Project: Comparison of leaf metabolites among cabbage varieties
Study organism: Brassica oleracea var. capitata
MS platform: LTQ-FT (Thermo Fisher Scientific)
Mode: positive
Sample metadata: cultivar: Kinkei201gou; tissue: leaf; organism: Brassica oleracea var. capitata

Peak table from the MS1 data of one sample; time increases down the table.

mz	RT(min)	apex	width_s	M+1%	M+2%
265.949	4.99	8.3e3	7	-	-
834.363	4.99	7.9e3	16	-	-
611.278	4.99	7.5e3	5	-	-
1123.053	4.99	7.0e3	26	-	-
235.183	5.02	1.7e4	7	-	-
810.438	5.11	5.1e4	8	39	-
540.613	5.11	3.5e4	8	99	-
834.912	5.11	2.1e4	10	-	-
810.957	5.11	1.9e4	8	-	-
307.989	5.11	1.4e4	13	-	-
1116.058	5.11	8.8e3	17	-	-
810.981	5.11	6.3e3	19	-	-
235.179	5.30	3.9e4	23	16	-
540.947	5.41	1.3e4	8	-	-
810.841	5.41	1.2e4	10	-	-
307.989	5.41	7.8e3	17	-	-
313.992	5.41	7.5e3	10	-	-
379.038	5.41	6.5e3	13	-	-
265.954	5.43	1.6e4	13	-	-
309.004	5.60	2.3e4	15	-	-
818.414	5.73	5.1e4	11	77	-
265.954	5.73	5.0e4	11	-	-
236.184	5.73	4.7e4	47	-	-
267.951	5.73	4.4e4	11	-	-
540.613	5.73	3.9e4	9	93	-
1360.764	5.73	3.1e4	7	148	-
380.032	5.73	2.5e4	16	-	-
834.410	5.73	1.8e4	7	94	-
579.271	5.73	1.1e4	10	-	-
269.948	5.73	1.1e4	10	-	-
657.266	5.73	1.0e4	10	-	-
309.986	5.73	9.7e3	11	-	-
1080.557	5.73	7.7e3	10	-	-
1116.057	5.73	7.7e3	10	-	-
829.893	5.73	7.6e3	8	-	-
610.240	5.73	7.5e3	11	-	-
1080.890	5.73	6.6e3	19	-	-
235.179	5.75	3.3e4	29	-	-
609.269	5.75	3.2e4	22	-	-
811.402	5.75	2.5e4	10	-	-
818.398	5.75	8.6e3	13	52	-
1101.614	5.75	8.0e3	49	-	-
236.184	5.89	2.5e4	9	-	-
380.032	5.92	1.1e4	9	-	-
376.043	6.15	4.6e4	7	-	-
380.031	6.20	5.1e4	14	-	-
147.076	6.20	1.8e4	16	-	-
427.093	6.23	2.4e4	10	-	-
377.036	6.23	7.8e3	19	-	-
494.138	6.23	7.8e3	14	-	-
414.045	6.27	2.1e4	9	-	-
565.155	6.30	1.9e4	7	-	-
1495.851	6.30	1.8e4	12	-	-
381.034	6.30	1.2e4	16	-	-
223.452	6.30	7.9e3	19	-	-
1139.653	6.32	4.5e4	21	-	-
1189.434	6.32	2.7e4	10	68	-
249.206	6.32	2.0e4	9	-	-
204.085	6.32	1.7e4	18	-	-
1141.658	6.37	1.5e4	7	-	-
446.186	6.42	3.4e4	9	-	-
381.069	6.42	3.1e4	20	-	-
836.270	6.42	2.8e4	13	-	-
343.122	6.42	2.7e4	19	-	-
476.161	6.42	2.2e4	29	-	-
441.100	6.42	1.9e4	32	-	-
495.157	6.42	1.9e4	21	-	-
1065.311	6.44	4.9e4	13	41	-
276.117	6.44	4.6e4	9	-	-
276.114	6.44	3.0e4	8	-	-
707.221	6.44	2.8e4	15	-	-
432.171	6.44	2.7e4	13	-	-
783.216	6.44	2.7e4	13	-	-
618.210	6.44	2.4e4	9	-	-
236.184	6.44	2.3e4	14	-	-
723.162	6.44	2.1e4	19	-	-
523.187	6.44	1.9e4	13	-	-
475.177	6.44	1.8e4	19	-	-
610.273	6.44	7.8e3	9	-	-
832.293	6.47	4.3e4	10	-	-
1027.355	6.47	3.9e4	8	-	-
458.181	6.47	3.7e4	8	-	-
800.303	6.47	3.6e4	7	-	-
702.253	6.47	3.6e4	10	-	-
1387.500	6.47	3.1e4	8	-	-
458.173	6.47	3.0e4	7	-	-
543.132	6.47	3.0e4	7	-	-
702.282	6.47	2.5e4	13	-	-
490.184	6.47	2.3e4	10	-	-
652.228	6.47	2.3e4	7	-	-
381.083	6.47	2.2e4	20	-	-
738.151	6.47	2.2e4	15	-	-
576.224	6.47	2.1e4	7	-	-
342.139	6.47	1.9e4	9	-	-
381.087	6.47	7.1e3	20	-	-
264.066	6.50	5.2e4	7	-	-
377.041	6.50	3.9e4	13	-	-
487.165	6.50	3.7e4	8	-	-
864.319	6.50	3.3e4	10	-	-
702.294	6.50	1.8e4	10	-	-
709.197	6.50	1.4e4	16	-	-
236.180	6.50	1.2e4	14	-	-
382.073	6.50	8.0e3	13	-	-
489.192	6.53	4.2e4	16	28	-
249.206	6.53	2.7e4	13	-	-
383.077	6.53	2.0e4	17	-	-
381.035	6.53	1.5e4	13	-	-
382.029	6.56	1.5e4	27	-	-
644.143	6.59	3.3e4	9	-	-
981.471	6.59	2.2e4	14	-	-
365.105	6.59	1.9e4	20	-	-
606.162	6.59	7.1e3	14	-	-
360.155	6.63	4.3e4	9	-	-
266.232	6.63	3.2e4	13	-	-
302.027	6.63	2.5e4	9	-	-
376.029	6.66	4.1e4	29	-	-
294.264	6.66	1.4e4	19	-	-
522.202	6.69	3.5e4	8	-	-
236.184	6.69	2.9e4	17	-	-
1140.654	6.69	2.6e4	25	-	-
610.212	6.69	1.4e4	11	-	-
540.612	6.74	3.2e4	19	-	-
263.012	6.74	1.9e4	16	-	-
225.060	6.74	1.9e4	19	-	-
308.000	6.74	1.5e4	25	-	-
147.076	6.74	1.3e4	13	-	-
324.207	6.74	1.2e4	22	-	-
198.185	6.74	1.2e4	16	-	-
377.033	6.74	9.8e3	16	-	-
263.015	6.76	2.8e4	17	-	-
242.077	6.76	2.0e4	5	-	-
1123.678	6.76	1.3e4	13	-	-
811.902	6.76	7.6e3	14	-	-
571.234	6.79	3.4e4	8	-	-
429.082	6.79	1.7e4	16	-	-
411.071	6.79	1.3e4	9	-	-
818.412	6.79	1.2e4	13	-	-
1118.644	6.79	7.8e3	14	-	-
810.398	6.82	3.5e4	19	-	-
810.372	6.82	2.3e4	23	34	-
1146.753	6.82	1.4e4	13	-	-
487.069	6.82	1.3e4	11	-	-
473.071	6.82	1.3e4	9	-	-
1139.651	6.87	3.8e4	25	-	-
242.085	6.87	2.9e4	23	-	-
625.275	6.87	1.8e4	25	-	-
469.353	6.87	1.7e4	14	-	-
308.000	6.87	1.1e4	11	-	-
266.232	6.89	3.2e4	17	-	-
811.918	6.89	2.4e4	27	-	-
242.083	6.89	2.1e4	19	-	-
391.284	6.89	1.4e4	22	-	-
818.913	6.89	1.2e4	13	-	-
224.185	6.89	8.7e3	13	-	-
379.038	6.92	4.5e4	30	-	-
256.081	6.92	4.0e4	6	-	-
612.208	6.92	1.5e4	19	-	-
800.267	6.92	1.4e4	11	-	-
811.400	6.92	1.1e4	19	-	-
249.206	7.00	4.0e4	40	-	-
307.081	7.00	3.5e4	8	-	-
810.435	7.00	1.7e4	15	-	-
1495.850	7.03	4.6e4	13	-	-
223.450	7.03	2.7e4	8	-	-
223.452	7.03	2.2e4	13	-	-
376.046	7.03	1.9e4	16	-	-
366.284	7.06	4.7e4	8	-	-
379.029	7.06	8.7e3	28	-	-
236.184	7.10	3.2e4	24	-	-
266.232	7.13	1.5e4	13	-	-
1101.619	7.16	1.7e4	43	-	-
235.179	7.19	4.5e4	68	-	-
377.032	7.19	1.3e4	10	-	-
1123.676	7.28	2.3e4	8	-	-
1146.752	7.32	2.0e4	28	-	-
115.086	7.32	9.3e3	14	-	-
360.150	7.35	2.0e4	15	-	-
380.022	7.35	1.7e4	183	-	-
610.295	7.35	9.5e3	16	-	-
263.016	7.38	1.2e4	30	-	-
249.206	7.40	2.4e4	62	-	-
293.008	7.40	1.3e4	24	-	-
381.035	7.43	1.8e4	11	-	-
325.113	7.43	1.2e4	7	-	-
473.071	7.46	2.4e4	28	-	-
382.029	7.46	1.6e4	17	-	-
308.000	7.46	1.1e4	52	-	-
269.809	7.46	1.1e4	20	-	-
391.283	7.46	8.6e3	14	-	-
540.946	7.49	3.4e4	15	-	-
235.176	7.49	2.7e4	84	-	-
359.748	7.49	1.2e4	26	-	-
410.038	7.49	7.6e3	40	-	-
266.233	7.54	3.0e4	10	-	-
1139.651	7.54	2.0e4	45	-	-
242.087	7.54	1.8e4	24	-	-
812.419	7.57	1.2e4	10	-	-
1124.680	7.57	1.1e4	43	-	-
339.050	7.57	8.8e3	16	-	-
294.264	7.60	9.2e3	38	-	-
